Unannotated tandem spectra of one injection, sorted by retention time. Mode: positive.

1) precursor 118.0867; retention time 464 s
mz:96.5340 ab:128
mz:118.0862 ab:1000

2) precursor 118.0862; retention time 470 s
mz:117.0673 ab:52
mz:117.9581 ab:169
mz:117.9787 ab:90
mz:118.0858 ab:1000
mz:118.1236 ab:131

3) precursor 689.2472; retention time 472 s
mz:81.0697 ab:105
mz:83.0876 ab:105
mz:98.9856 ab:118
mz:238.9591 ab:105
mz:309.1701 ab:122
mz:348.8406 ab:139
mz:383.2169 ab:118
mz:416.1786 ab:118
mz:429.1937 ab:274
mz:434.9130 ab:114
mz:445.6508 ab:110
mz:448.0128 ab:114
mz:453.1232 ab:114
mz:455.1683 ab:110
mz:456.1911 ab:110
mz:466.1503 ab:105
mz:469.1758 ab:198
mz:504.8289 ab:105
mz:512.1525 ab:105
mz:530.2490 ab:139
mz:535.1660 ab:105
mz:539.1942 ab:122
mz:541.4078 ab:127
mz:558.2513 ab:245
mz:563.8967 ab:105
mz:572.7170 ab:105
mz:583.4497 ab:169
mz:586.2247 ab:122
mz:588.2463 ab:127
mz:602.2359 ab:148
mz:603.2419 ab:291
mz:604.2520 ab:152
mz:615.0381 ab:135
mz:645.2279 ab:165
mz:656.2786 ab:118
mz:689.2449 ab:1000

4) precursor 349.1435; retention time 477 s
mz:203.9076 ab:63
mz:216.9600 ab:73
mz:229.0896 ab:68
mz:240.0547 ab:52
mz:245.0829 ab:55
mz:260.8788 ab:65
mz:270.7864 ab:39
mz:270.9344 ab:76
mz:272.8828 ab:60
mz:275.1314 ab:29
mz:278.8069 ab:34
mz:288.8400 ab:47
mz:300.9190 ab:47
mz:304.8453 ab:29
mz:304.8996 ab:55
mz:308.9230 ab:52
mz:310.9203 ab:57
mz:312.9136 ab:60
mz:320.9018 ab:102
mz:324.0979 ab:57
mz:327.1737 ab:78
mz:329.0840 ab:162
mz:330.0618 ab:47
mz:332.8804 ab:39
mz:333.9285 ab:65
mz:335.9557 ab:84
mz:337.8860 ab:55
mz:349.1477 ab:1000

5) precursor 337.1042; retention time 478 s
mz:101.0015 ab:62
mz:179.0008 ab:50
mz:186.1357 ab:53
mz:203.1871 ab:93
mz:213.0559 ab:71
mz:214.0736 ab:93
mz:220.9661 ab:50
mz:243.1003 ab:65
mz:257.0237 ab:77
mz:263.9711 ab:74
mz:282.0742 ab:56
mz:290.8870 ab:93
mz:296.0130 ab:71
mz:299.8949 ab:136
mz:304.8615 ab:65
mz:306.1192 ab:90
mz:313.7415 ab:96
mz:317.3324 ab:87
mz:319.0475 ab:84
mz:319.1115 ab:108
mz:321.9310 ab:164
mz:322.1107 ab:62
mz:330.9105 ab:56
mz:335.2061 ab:46
mz:337.1063 ab:1000

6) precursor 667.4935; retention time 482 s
mz:125.0560 ab:142
mz:134.1080 ab:96
mz:170.8535 ab:81
mz:203.1800 ab:68
mz:220.0044 ab:71
mz:223.7391 ab:96
mz:237.1149 ab:102
mz:243.1753 ab:619
mz:309.8742 ab:74
mz:344.3654 ab:68
mz:345.2416 ab:1000
mz:346.2406 ab:192
mz:347.9702 ab:71
mz:349.1375 ab:214
mz:350.1453 ab:71
mz:356.8781 ab:102
mz:367.0368 ab:121
mz:392.8769 ab:90
mz:404.3666 ab:99
mz:433.0524 ab:93
mz:435.1398 ab:102
mz:457.8170 ab:90
mz:468.1638 ab:74
mz:494.9455 ab:81
mz:503.9085 ab:81
mz:506.8747 ab:96
mz:520.7838 ab:77
mz:540.8661 ab:81
mz:543.9550 ab:84
mz:558.3818 ab:71
mz:565.2905 ab:71
mz:566.6163 ab:111
mz:576.7448 ab:81
mz:611.8328 ab:77
mz:625.0693 ab:90
mz:650.0833 ab:99

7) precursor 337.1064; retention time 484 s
mz:98.9802 ab:104
mz:105.0612 ab:55
mz:109.0995 ab:83
mz:123.1164 ab:80
mz:133.1001 ab:70
mz:140.0688 ab:67
mz:151.0369 ab:37
mz:172.9526 ab:61
mz:183.2009 ab:76
mz:226.0654 ab:76
mz:230.0928 ab:95
mz:238.9445 ab:55
mz:242.9220 ab:58
mz:255.9584 ab:92
mz:273.9158 ab:86
mz:273.9881 ab:55
mz:275.0880 ab:95
mz:276.9072 ab:40
mz:290.8996 ab:46
mz:294.9001 ab:83
mz:296.9209 ab:52
mz:305.8815 ab:58
mz:308.9049 ab:67
mz:312.9089 ab:55
mz:312.9821 ab:70
mz:313.0772 ab:64
mz:316.8776 ab:67
mz:317.8982 ab:64
mz:326.9175 ab:73
mz:330.9284 ab:43
mz:335.2244 ab:58
mz:335.3239 ab:34
mz:337.1047 ab:1000

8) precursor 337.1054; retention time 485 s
mz:81.0741 ab:80
mz:108.0778 ab:54
mz:113.1320 ab:85
mz:159.0031 ab:107
mz:206.0913 ab:89
mz:209.0323 ab:152
mz:226.8992 ab:89
mz:252.9553 ab:245
mz:254.1512 ab:89
mz:256.8784 ab:116
mz:258.8920 ab:76
mz:259.0938 ab:121
mz:267.0288 ab:196
mz:271.0016 ab:71
mz:272.8820 ab:134
mz:274.9156 ab:121
mz:278.9063 ab:98
mz:292.9970 ab:138
mz:297.8705 ab:85
mz:305.0940 ab:107
mz:307.1630 ab:80
mz:308.8876 ab:98
mz:308.9431 ab:210
mz:313.9334 ab:89
mz:324.0408 ab:85
mz:337.1041 ab:1000

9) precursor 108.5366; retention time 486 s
mz:85.0063 ab:969
mz:87.0054 ab:938
mz:95.0308 ab:1000
mz:99.9547 ab:344

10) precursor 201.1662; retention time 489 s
mz:82.0249 ab:89
mz:92.0608 ab:79
mz:114.9693 ab:136
mz:117.9529 ab:89
mz:119.0881 ab:93
mz:121.1011 ab:75
mz:129.0660 ab:89
mz:131.0861 ab:86
mz:133.1011 ab:61
mz:141.0221 ab:89
mz:145.1020 ab:150
mz:158.9730 ab:82
mz:159.1159 ab:114
mz:173.1355 ab:114
mz:175.1362 ab:68
mz:176.9845 ab:136
mz:179.0680 ab:121
mz:192.9875 ab:57
mz:195.0553 ab:96
mz:201.1665 ab:1000

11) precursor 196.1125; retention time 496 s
mz:83.0209 ab:141
mz:95.0795 ab:73
mz:104.1418 ab:158
mz:131.0041 ab:124
mz:135.0242 ab:102
mz:136.0427 ab:113
mz:147.1225 ab:169
mz:149.0113 ab:571
mz:149.1285 ab:147
mz:155.0894 ab:158
mz:167.0235 ab:452
mz:167.0686 ab:124
mz:170.0423 ab:825
mz:170.2032 ab:203
mz:171.9619 ab:85
mz:172.9523 ab:130
mz:172.9792 ab:136
mz:174.9377 ab:79
mz:174.9752 ab:1000
mz:179.9723 ab:215
mz:182.0474 ab:350
mz:183.9932 ab:68
mz:185.0483 ab:232
mz:191.0525 ab:119
mz:192.9483 ab:85
mz:192.9794 ab:441
mz:193.0585 ab:655
mz:193.1706 ab:102
mz:193.2249 ab:141
mz:196.1099 ab:723

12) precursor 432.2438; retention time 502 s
mz:95.0819 ab:65
mz:121.1031 ab:60
mz:147.1171 ab:97
mz:154.9833 ab:77
mz:158.9987 ab:89
mz:187.0227 ab:60
mz:217.0775 ab:65
mz:231.0186 ab:60
mz:231.0821 ab:58
mz:247.1055 ab:89
mz:261.1911 ab:58
mz:269.1076 ab:109
mz:278.2576 ab:65
mz:286.8987 ab:68
mz:303.9561 ab:77
mz:307.9265 ab:77
mz:311.1097 ab:70
mz:317.1923 ab:72
mz:349.1722 ab:65
mz:350.1117 ab:68
mz:351.2293 ab:58
mz:357.2297 ab:58
mz:360.8623 ab:58
mz:367.1719 ab:99
mz:385.2041 ab:70
mz:387.4154 ab:68
mz:390.8572 ab:65
mz:398.0156 ab:87
mz:401.8596 ab:60
mz:402.2218 ab:68
mz:405.3475 ab:63
mz:407.1487 ab:70
mz:412.8660 ab:82
mz:417.8368 ab:104
mz:422.2312 ab:58
mz:432.2475 ab:1000

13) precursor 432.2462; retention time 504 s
mz:121.1045 ab:64
mz:187.0300 ab:69
mz:195.0188 ab:61
mz:203.0631 ab:69
mz:227.0873 ab:56
mz:228.9626 ab:64
mz:229.0800 ab:114
mz:247.0811 ab:101
mz:259.1216 ab:82
mz:269.1028 ab:64
mz:270.2347 ab:85
mz:283.2213 ab:56
mz:307.1111 ab:56
mz:309.1410 ab:74
mz:319.0276 ab:88
mz:324.8946 ab:112
mz:331.1584 ab:117
mz:335.1886 ab:149
mz:348.8390 ab:61
mz:349.1504 ab:61
mz:349.1780 ab:138
mz:351.1885 ab:59
mz:356.9737 ab:66
mz:357.2372 ab:61
mz:368.8698 ab:66
mz:369.8701 ab:59
mz:385.2155 ab:64
mz:390.2131 ab:90
mz:391.0201 ab:61
mz:404.8724 ab:93
mz:407.9373 ab:96
mz:429.3016 ab:93
mz:430.2141 ab:101
mz:430.3212 ab:186
mz:430.7405 ab:80
mz:432.2465 ab:1000

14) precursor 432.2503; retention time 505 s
mz:97.0629 ab:60
mz:110.1060 ab:86
mz:147.1171 ab:78
mz:198.0557 ab:80
mz:199.0645 ab:69
mz:202.1629 ab:66
mz:205.1166 ab:75
mz:227.0556 ab:60
mz:241.1169 ab:60
mz:252.9135 ab:92
mz:265.8507 ab:72
mz:269.1129 ab:72
mz:288.1340 ab:89
mz:289.1239 ab:89
mz:292.9249 ab:69
mz:293.1270 ab:106
mz:327.8891 ab:66
mz:331.1600 ab:155
mz:332.1670 ab:63
mz:349.1356 ab:80
mz:363.2364 ab:89
mz:367.1790 ab:80
mz:368.1040 ab:75
mz:368.8755 ab:132
mz:373.3524 ab:63
mz:380.9368 ab:92
mz:381.6820 ab:75
mz:383.8625 ab:75
mz:385.1750 ab:72
mz:386.1950 ab:63
mz:391.2145 ab:63
mz:401.8395 ab:78
mz:416.3506 ab:86
mz:429.3203 ab:302
mz:430.3210 ab:322
mz:432.2470 ab:1000

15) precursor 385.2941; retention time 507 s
mz:83.9764 ab:51
mz:102.9725 ab:58
mz:106.0861 ab:64
mz:119.0870 ab:47
mz:140.9821 ab:53
mz:189.9978 ab:44
mz:230.0967 ab:93
mz:246.0454 ab:42
mz:249.0401 ab:44
mz:259.0774 ab:73
mz:286.0671 ab:58
mz:293.9436 ab:91
mz:294.8399 ab:42
mz:301.3657 ab:44
mz:304.0842 ab:71
mz:306.8705 ab:49
mz:308.9138 ab:47
mz:309.0968 ab:44
mz:315.0918 ab:84
mz:320.8828 ab:44
mz:331.8791 ab:51
mz:332.1024 ab:40
mz:332.2278 ab:49
mz:340.1020 ab:40
mz:346.2171 ab:84
mz:354.1108 ab:47
mz:354.9321 ab:64
mz:355.8771 ab:38
mz:358.4123 ab:44
mz:360.9771 ab:47
mz:363.0930 ab:76
mz:368.2031 ab:36
mz:374.4599 ab:69
mz:383.1879 ab:47
mz:383.2597 ab:38
mz:385.2927 ab:1000

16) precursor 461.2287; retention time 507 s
mz:81.0701 ab:118
mz:134.0581 ab:88
mz:189.0539 ab:111
mz:199.0631 ab:91
mz:225.0345 ab:75
mz:240.9827 ab:78
mz:241.2815 ab:134
mz:250.0910 ab:72
mz:281.1035 ab:392
mz:288.8325 ab:91
mz:293.9231 ab:111
mz:298.2435 ab:82
mz:299.1181 ab:556
mz:303.0496 ab:91
mz:304.1235 ab:72
mz:309.0094 ab:114
mz:309.1944 ab:78
mz:318.8560 ab:75
mz:322.1170 ab:242
mz:322.7430 ab:101
mz:323.0808 ab:78
mz:332.9323 ab:82
mz:354.0864 ab:75
mz:380.8353 ab:72
mz:380.9091 ab:98
mz:391.3713 ab:78
mz:392.3693 ab:78
mz:393.8622 ab:75
mz:394.2035 ab:114
mz:400.3505 ab:98
mz:404.4275 ab:78
mz:413.8320 ab:78
mz:432.9607 ab:75
mz:441.3678 ab:78
mz:447.0826 ab:127
mz:461.2346 ab:1000

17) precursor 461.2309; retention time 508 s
mz:83.0490 ab:111
mz:125.1307 ab:103
mz:162.0441 ab:111
mz:172.0042 ab:134
mz:184.0473 ab:107
mz:187.0815 ab:111
mz:191.0425 ab:99
mz:214.0593 ab:134
mz:216.9890 ab:134
mz:230.9272 ab:158
mz:245.0800 ab:150
mz:263.0904 ab:174
mz:270.9447 ab:142
mz:271.9190 ab:126
mz:281.1053 ab:407
mz:281.2761 ab:99
mz:299.1223 ab:194
mz:305.1151 ab:186
mz:313.1125 ab:99
mz:317.8441 ab:107
mz:319.0720 ab:99
mz:322.1174 ab:213
mz:329.8831 ab:146
mz:339.2426 ab:115
mz:339.9037 ab:174
mz:348.3944 ab:107
mz:354.8683 ab:103
mz:366.8651 ab:111
mz:368.8477 ab:107
mz:414.8515 ab:126
mz:422.1928 ab:138
mz:426.9938 ab:115
mz:438.4586 ab:111
mz:443.8337 ab:142
mz:459.2529 ab:253
mz:461.2288 ab:1000

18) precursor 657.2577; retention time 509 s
mz:89.0614 ab:73
mz:147.1212 ab:78
mz:243.0840 ab:84
mz:286.0620 ab:71
mz:305.1167 ab:68
mz:337.1030 ab:78
mz:397.8405 ab:75
mz:439.1411 ab:146
mz:441.1899 ab:158
mz:442.1960 ab:110
mz:451.1702 ab:73
mz:455.1782 ab:78
mz:467.1786 ab:130
mz:468.1833 ab:80
mz:469.1638 ab:89
mz:481.1820 ab:75
mz:482.1596 ab:123
mz:486.1774 ab:78
mz:496.1774 ab:178
mz:497.1861 ab:110
mz:511.1944 ab:71
mz:517.2908 ab:80
mz:533.2335 ab:73
mz:535.3183 ab:80
mz:569.2427 ab:258
mz:570.2397 ab:194
mz:571.1985 ab:84
mz:582.2071 ab:73
mz:588.2488 ab:84
mz:597.2318 ab:815
mz:598.2327 ab:468
mz:599.2246 ab:148
mz:600.2643 ab:110
mz:602.2745 ab:82
mz:654.3035 ab:116
mz:657.2596 ab:1000

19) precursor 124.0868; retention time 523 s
mz:113.9676 ab:142
mz:124.0866 ab:1000

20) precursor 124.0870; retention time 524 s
mz:83.9737 ab:81
mz:84.9572 ab:53
mz:90.9469 ab:99
mz:124.0855 ab:1000

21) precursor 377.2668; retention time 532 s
mz:174.1451 ab:730
mz:175.1131 ab:567
mz:177.1136 ab:676
mz:186.0592 ab:622
mz:187.0748 ab:757
mz:189.0438 ab:811
mz:195.1052 ab:595
mz:211.1190 ab:919
mz:226.1104 ab:703
mz:232.8657 ab:973
mz:240.9203 ab:541
mz:241.0496 ab:567
mz:242.0954 ab:541
mz:252.0789 ab:676
mz:256.0178 ab:622
mz:265.1618 ab:567
mz:269.0793 ab:649
mz:271.0959 ab:541
mz:271.8814 ab:649
mz:272.8585 ab:730
mz:272.8820 ab:567
mz:282.1133 ab:676
mz:284.0971 ab:595
mz:290.8960 ab:541
mz:297.1207 ab:649
mz:308.9062 ab:838
mz:319.1691 ab:703
mz:322.8542 ab:838
mz:323.2448 ab:1000
mz:325.1601 ab:973
mz:327.0349 ab:649
mz:329.1270 ab:865
mz:339.1587 ab:676
mz:353.9746 ab:811
mz:374.7643 ab:649
mz:375.1082 ab:973

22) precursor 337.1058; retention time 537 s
mz:134.9446 ab:68
mz:140.9841 ab:61
mz:158.0284 ab:90
mz:167.0004 ab:122
mz:169.0160 ab:72
mz:181.0455 ab:58
mz:201.0082 ab:94
mz:201.1230 ab:86
mz:207.1826 ab:101
mz:215.0629 ab:50
mz:223.0321 ab:79
mz:227.0480 ab:68
mz:229.2250 ab:101
mz:230.9324 ab:76
mz:231.0903 ab:65
mz:243.0432 ab:83
mz:258.0829 ab:68
mz:280.1657 ab:72
mz:281.0790 ab:65
mz:286.7108 ab:126
mz:289.0417 ab:72
mz:289.1261 ab:90
mz:303.1843 ab:112
mz:304.1884 ab:65
mz:309.0319 ab:86
mz:312.9046 ab:61
mz:314.6982 ab:97
mz:317.1873 ab:166
mz:318.8903 ab:104
mz:328.1695 ab:65
mz:335.1925 ab:50
mz:337.1031 ab:1000

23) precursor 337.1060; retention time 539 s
mz:89.0587 ab:134
mz:91.0643 ab:67
mz:137.0127 ab:131
mz:143.0757 ab:60
mz:157.0177 ab:71
mz:159.1144 ab:86
mz:165.1289 ab:75
mz:175.0482 ab:116
mz:189.0053 ab:67
mz:191.1716 ab:52
mz:193.0928 ab:71
mz:202.9737 ab:90
mz:241.1008 ab:97
mz:243.0910 ab:71
mz:252.8875 ab:97
mz:271.2492 ab:127
mz:285.1038 ab:67
mz:294.2782 ab:60
mz:297.0780 ab:146
mz:297.3116 ab:93
mz:303.1770 ab:146
mz:305.0715 ab:78
mz:309.2129 ab:101
mz:322.2001 ab:82
mz:326.9148 ab:71
mz:327.0315 ab:48
mz:330.9227 ab:48
mz:337.1059 ab:1000

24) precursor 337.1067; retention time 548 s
mz:83.0861 ab:149
mz:121.1051 ab:85
mz:150.9819 ab:77
mz:186.0240 ab:64
mz:219.9076 ab:106
mz:222.1718 ab:149
mz:237.1153 ab:128
mz:240.9677 ab:128
mz:242.9216 ab:140
mz:248.9358 ab:94
mz:266.0667 ab:115
mz:276.8769 ab:85
mz:278.2483 ab:153
mz:285.2314 ab:94
mz:290.8990 ab:115
mz:296.8815 ab:51
mz:297.8965 ab:115
mz:308.8957 ab:128
mz:314.8308 ab:85
mz:325.9638 ab:85
mz:326.2047 ab:128
mz:328.8819 ab:55
mz:330.9214 ab:106
mz:332.8447 ab:94
mz:337.1058 ab:1000

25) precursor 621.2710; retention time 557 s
mz:103.0494 ab:65
mz:140.0150 ab:57
mz:239.1360 ab:87
mz:301.9845 ab:89
mz:309.9601 ab:65
mz:313.2792 ab:62
mz:330.9540 ab:57
mz:358.1590 ab:57
mz:382.8781 ab:72
mz:393.9652 ab:60
mz:412.0156 ab:65
mz:419.2304 ab:60
mz:424.8285 ab:62
mz:427.4950 ab:87
mz:431.1842 ab:117
mz:432.1950 ab:60
mz:446.2037 ab:74
mz:460.2098 ab:67
mz:461.2122 ab:67
mz:474.2759 ab:60
mz:487.1938 ab:60
mz:491.2266 ab:94
mz:519.2151 ab:107
mz:519.2437 ab:149
mz:531.1849 ab:65
mz:546.1389 ab:60
mz:547.2410 ab:181
mz:548.8132 ab:74
mz:561.5438 ab:60
mz:594.3294 ab:104
mz:608.9272 ab:87
mz:615.3557 ab:69
mz:618.7542 ab:65
mz:619.2443 ab:89
mz:619.4032 ab:67
mz:621.2736 ab:1000

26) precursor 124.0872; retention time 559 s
mz:83.0603 ab:118
mz:84.9566 ab:69
mz:91.0236 ab:88
mz:102.9684 ab:69
mz:124.0856 ab:1000

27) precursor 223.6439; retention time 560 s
mz:98.9726 ab:77
mz:100.0669 ab:124
mz:119.0035 ab:137
mz:121.1043 ab:107
mz:131.0033 ab:197
mz:142.9607 ab:82
mz:149.0103 ab:240
mz:157.9297 ab:47
mz:159.9719 ab:77
mz:161.9705 ab:107
mz:167.0218 ab:549
mz:170.9991 ab:107
mz:177.0730 ab:129
mz:179.9406 ab:77
mz:184.0075 ab:133
mz:189.9678 ab:120
mz:190.0453 ab:129
mz:203.0710 ab:129
mz:203.1336 ab:523
mz:212.1049 ab:112
mz:212.1353 ab:1000

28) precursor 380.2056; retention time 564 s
mz:85.0283 ab:39
mz:91.0374 ab:40
mz:95.0849 ab:34
mz:177.0112 ab:32
mz:179.0093 ab:34
mz:195.0965 ab:31
mz:234.1047 ab:39
mz:238.1256 ab:43
mz:243.0908 ab:31
mz:244.0878 ab:29
mz:255.2154 ab:43
mz:257.0920 ab:48
mz:257.8843 ab:32
mz:262.2287 ab:42
mz:269.9148 ab:43
mz:281.1078 ab:177
mz:281.1487 ab:32
mz:281.8897 ab:31
mz:299.1205 ab:457
mz:299.8990 ab:29
mz:300.1174 ab:97
mz:311.1219 ab:33
mz:313.1441 ab:43
mz:314.7948 ab:33
mz:319.9793 ab:38
mz:335.1644 ab:43
mz:337.0493 ab:60
mz:337.3715 ab:29
mz:338.1634 ab:33
mz:351.1933 ab:31
mz:354.9204 ab:54
mz:362.3472 ab:40
mz:363.8980 ab:31
mz:365.7342 ab:37
mz:378.2413 ab:45
mz:380.2049 ab:1000

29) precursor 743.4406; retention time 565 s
mz:107.0846 ab:32
mz:175.1500 ab:30
mz:203.0512 ab:24
mz:243.0920 ab:29
mz:247.1284 ab:30
mz:276.1159 ab:24
mz:281.1053 ab:23
mz:281.1865 ab:26
mz:282.1846 ab:23
mz:300.3546 ab:25
mz:328.0797 ab:23
mz:335.2652 ab:51
mz:336.2594 ab:36
mz:372.1437 ab:35
mz:373.8612 ab:26
mz:450.9998 ab:25
mz:465.2153 ab:44
mz:466.3399 ab:25
mz:481.2229 ab:23
mz:488.8231 ab:25
mz:504.3691 ab:26
mz:519.2059 ab:36
mz:519.2896 ab:89
mz:520.2904 ab:62
mz:541.3962 ab:31
mz:594.8127 ab:36
mz:601.6426 ab:24
mz:609.7546 ab:25
mz:643.7528 ab:29
mz:645.3423 ab:27
mz:720.0228 ab:28
mz:721.4526 ab:25
mz:722.9951 ab:25
mz:736.8258 ab:24
mz:739.1034 ab:28
mz:743.4333 ab:1000

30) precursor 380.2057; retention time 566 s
mz:77.0429 ab:72
mz:91.0280 ab:99
mz:93.0684 ab:170
mz:109.1036 ab:75
mz:155.0173 ab:96
mz:159.0467 ab:72
mz:203.0425 ab:69
mz:205.0423 ab:102
mz:214.1531 ab:107
mz:215.0346 ab:81
mz:225.1150 ab:66
mz:227.0811 ab:66
mz:235.8816 ab:75
mz:248.1407 ab:72
mz:250.0961 ab:78
mz:257.0493 ab:143
mz:257.0810 ab:128
mz:266.9490 ab:93
mz:269.9235 ab:66
mz:271.0967 ab:75
mz:279.8813 ab:93
mz:281.1205 ab:96
mz:282.1118 ab:66
mz:299.1186 ab:1000
mz:300.1244 ab:382
mz:303.1067 ab:78
mz:313.1446 ab:170
mz:317.1829 ab:203
mz:326.9104 ab:72
mz:335.1969 ab:239
mz:335.2541 ab:152
mz:337.8544 ab:69
mz:341.2285 ab:87
mz:351.9121 ab:102
mz:377.7021 ab:90
mz:380.2052 ab:949

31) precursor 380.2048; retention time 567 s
mz:95.0830 ab:46
mz:99.0465 ab:35
mz:118.0022 ab:43
mz:164.1520 ab:29
mz:165.0727 ab:33
mz:175.0330 ab:53
mz:189.0449 ab:40
mz:195.0447 ab:30
mz:207.1373 ab:43
mz:215.0275 ab:45
mz:217.1423 ab:29
mz:252.9064 ab:36
mz:253.8730 ab:39
mz:257.0850 ab:130
mz:260.1186 ab:33
mz:262.9637 ab:35
mz:270.1256 ab:29
mz:275.0039 ab:42
mz:281.1164 ab:29
mz:282.1064 ab:29
mz:299.0880 ab:37
mz:299.1192 ab:178
mz:303.1130 ab:36
mz:308.9108 ab:37
mz:313.1411 ab:114
mz:323.0543 ab:29
mz:327.8880 ab:86
mz:336.1953 ab:50
mz:336.9792 ab:29
mz:339.1852 ab:32
mz:349.7134 ab:32
mz:360.3706 ab:35
mz:360.8682 ab:65
mz:361.1782 ab:32
mz:366.9718 ab:33
mz:380.2046 ab:1000

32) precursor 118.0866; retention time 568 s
mz:76.9305 ab:61
mz:118.0867 ab:1000

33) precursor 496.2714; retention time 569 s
mz:112.9898 ab:33
mz:131.0833 ab:62
mz:149.0971 ab:63
mz:170.0736 ab:37
mz:189.0088 ab:35
mz:258.2414 ab:37
mz:260.9219 ab:34
mz:263.0989 ab:34
mz:265.1143 ab:35
mz:269.0774 ab:40
mz:271.1287 ab:41
mz:311.0683 ab:54
mz:320.8784 ab:56
mz:321.9914 ab:40
mz:333.1739 ab:144
mz:334.1753 ab:54
mz:335.1905 ab:125
mz:348.1587 ab:48
mz:348.6502 ab:37
mz:349.1611 ab:94
mz:353.6689 ab:34
mz:359.1927 ab:49
mz:379.1918 ab:38
mz:390.3626 ab:34
mz:416.1494 ab:37
mz:441.8210 ab:34
mz:452.3781 ab:34
mz:454.7428 ab:45
mz:456.7763 ab:37
mz:487.1803 ab:35
mz:487.2627 ab:1000
mz:487.7650 ab:550
mz:488.2664 ab:191
mz:489.2638 ab:42
mz:494.2548 ab:40
mz:496.2759 ab:70

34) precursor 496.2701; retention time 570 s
mz:91.0517 ab:42
mz:97.0168 ab:34
mz:119.0592 ab:50
mz:121.0994 ab:58
mz:135.1181 ab:61
mz:177.0171 ab:42
mz:179.0267 ab:36
mz:190.0122 ab:39
mz:228.2541 ab:39
mz:231.0172 ab:34
mz:233.0354 ab:34
mz:265.1729 ab:34
mz:267.0980 ab:47
mz:317.1828 ab:116
mz:319.1886 ab:45
mz:331.1546 ab:82
mz:333.1674 ab:67
mz:333.1958 ab:40
mz:335.1880 ab:149
mz:351.1861 ab:172
mz:353.1993 ab:40
mz:356.1469 ab:42
mz:356.6570 ab:63
mz:365.1485 ab:42
mz:387.3076 ab:39
mz:397.8663 ab:47
mz:448.8157 ab:44
mz:466.2389 ab:48
mz:477.8277 ab:35
mz:487.1843 ab:42
mz:487.2627 ab:1000
mz:487.6777 ab:48
mz:487.7659 ab:561
mz:488.2728 ab:183
mz:488.7685 ab:82
mz:496.2715 ab:144

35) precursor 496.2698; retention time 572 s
mz:89.0606 ab:51
mz:91.0365 ab:32
mz:143.0688 ab:38
mz:146.1695 ab:55
mz:157.0965 ab:34
mz:170.9880 ab:30
mz:226.9665 ab:42
mz:240.2528 ab:33
mz:248.0805 ab:33
mz:267.1042 ab:32
mz:276.2636 ab:30
mz:302.2696 ab:34
mz:317.1732 ab:65
mz:333.1804 ab:51
mz:335.1895 ab:177
mz:349.1732 ab:76
mz:349.6585 ab:34
mz:350.1728 ab:59
mz:351.1833 ab:65
mz:414.9745 ab:46
mz:444.2330 ab:32
mz:446.7342 ab:32
mz:449.1977 ab:37
mz:456.2449 ab:32
mz:479.3932 ab:49
mz:480.3970 ab:46
mz:486.0782 ab:39
mz:487.1444 ab:34
mz:487.2643 ab:1000
mz:487.3365 ab:35
mz:487.7658 ab:557
mz:488.2741 ab:161
mz:488.7688 ab:41
mz:489.2326 ab:38
mz:489.7628 ab:36
mz:496.2688 ab:219

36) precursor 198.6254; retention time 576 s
mz:146.9623 ab:81
mz:149.1201 ab:77
mz:158.9657 ab:67
mz:161.8088 ab:67
mz:161.9397 ab:56
mz:170.9205 ab:67
mz:174.9742 ab:1000
mz:175.0300 ab:148
mz:175.9790 ab:70
mz:177.1522 ab:42
mz:185.0468 ab:113
mz:192.9877 ab:63

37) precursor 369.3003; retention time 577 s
mz:129.0713 ab:52
mz:133.1017 ab:55
mz:183.1417 ab:72
mz:198.9743 ab:66
mz:225.2286 ab:52
mz:255.2139 ab:63
mz:258.8594 ab:55
mz:260.9375 ab:33
mz:263.0580 ab:72
mz:293.9981 ab:72
mz:295.8968 ab:66
mz:296.9017 ab:39
mz:310.8506 ab:63
mz:315.1989 ab:58
mz:316.9651 ab:80
mz:318.8493 ab:85
mz:320.9869 ab:69
mz:325.8730 ab:72
mz:327.1389 ab:47
mz:329.4077 ab:63
mz:329.8986 ab:91
mz:334.4013 ab:66
mz:338.8876 ab:83
mz:339.4050 ab:121
mz:340.9258 ab:69
mz:343.8417 ab:47
mz:346.8560 ab:36
mz:349.0554 ab:63
mz:359.2439 ab:105
mz:361.8996 ab:58
mz:365.6627 ab:33
mz:369.3000 ab:1000

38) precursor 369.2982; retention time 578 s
mz:83.0825 ab:101
mz:125.9805 ab:93
mz:133.1080 ab:89
mz:139.0347 ab:77
mz:175.1099 ab:69
mz:196.9782 ab:89
mz:202.9573 ab:97
mz:203.0600 ab:81
mz:210.8163 ab:109
mz:214.0644 ab:81
mz:237.0278 ab:85
mz:242.1047 ab:130
mz:243.0635 ab:85
mz:248.9443 ab:49
mz:251.1291 ab:113
mz:255.1701 ab:101
mz:264.0017 ab:154
mz:285.0664 ab:77
mz:304.9080 ab:97
mz:309.3722 ab:109
mz:319.0343 ab:69
mz:326.9961 ab:85
mz:327.8716 ab:142
mz:328.1675 ab:146
mz:330.8612 ab:57
mz:342.8792 ab:81
mz:343.8577 ab:69
mz:343.8907 ab:85
mz:351.1754 ab:73
mz:351.3304 ab:57
mz:362.7542 ab:85
mz:369.2983 ab:1000

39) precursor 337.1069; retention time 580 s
mz:139.9883 ab:77
mz:184.9899 ab:60
mz:199.0622 ab:49
mz:224.0603 ab:88
mz:253.8908 ab:85
mz:272.9143 ab:99
mz:274.9507 ab:60
mz:277.2183 ab:106
mz:286.1454 ab:67
mz:290.8972 ab:137
mz:292.2318 ab:74
mz:294.0957 ab:81
mz:299.8947 ab:120
mz:307.8957 ab:102
mz:308.9101 ab:109
mz:310.9143 ab:67
mz:312.1352 ab:53
mz:312.8715 ab:77
mz:320.8915 ab:172
mz:326.9132 ab:70
mz:328.9153 ab:85
mz:329.9505 ab:63
mz:335.1858 ab:70
mz:337.1049 ab:1000

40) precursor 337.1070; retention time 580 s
mz:148.9652 ab:54
mz:179.1037 ab:42
mz:207.1922 ab:59
mz:211.9601 ab:42
mz:213.9652 ab:48
mz:219.0435 ab:71
mz:221.8647 ab:45
mz:224.0514 ab:107
mz:227.0718 ab:68
mz:244.8883 ab:141
mz:261.9140 ab:88
mz:274.9167 ab:54
mz:275.9423 ab:65
mz:281.0697 ab:40
mz:290.9036 ab:88
mz:293.0444 ab:65
mz:298.8903 ab:102
mz:301.3766 ab:82
mz:309.6886 ab:31
mz:311.1268 ab:82
mz:312.8774 ab:65
mz:317.1679 ab:90
mz:317.3938 ab:62
mz:328.9174 ab:65
mz:330.8535 ab:40
mz:334.3553 ab:40
mz:337.1046 ab:1000

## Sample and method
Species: Citrus sinensis
Instrument: maXis 4G
Preparation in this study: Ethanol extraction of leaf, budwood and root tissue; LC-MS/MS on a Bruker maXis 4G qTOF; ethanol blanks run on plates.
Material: Leaf
Extract: ethanol
Disease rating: 3.5
Setting: orchard grove
Genotype: rootstock Swingle
Strain: Hamlin scion
Study: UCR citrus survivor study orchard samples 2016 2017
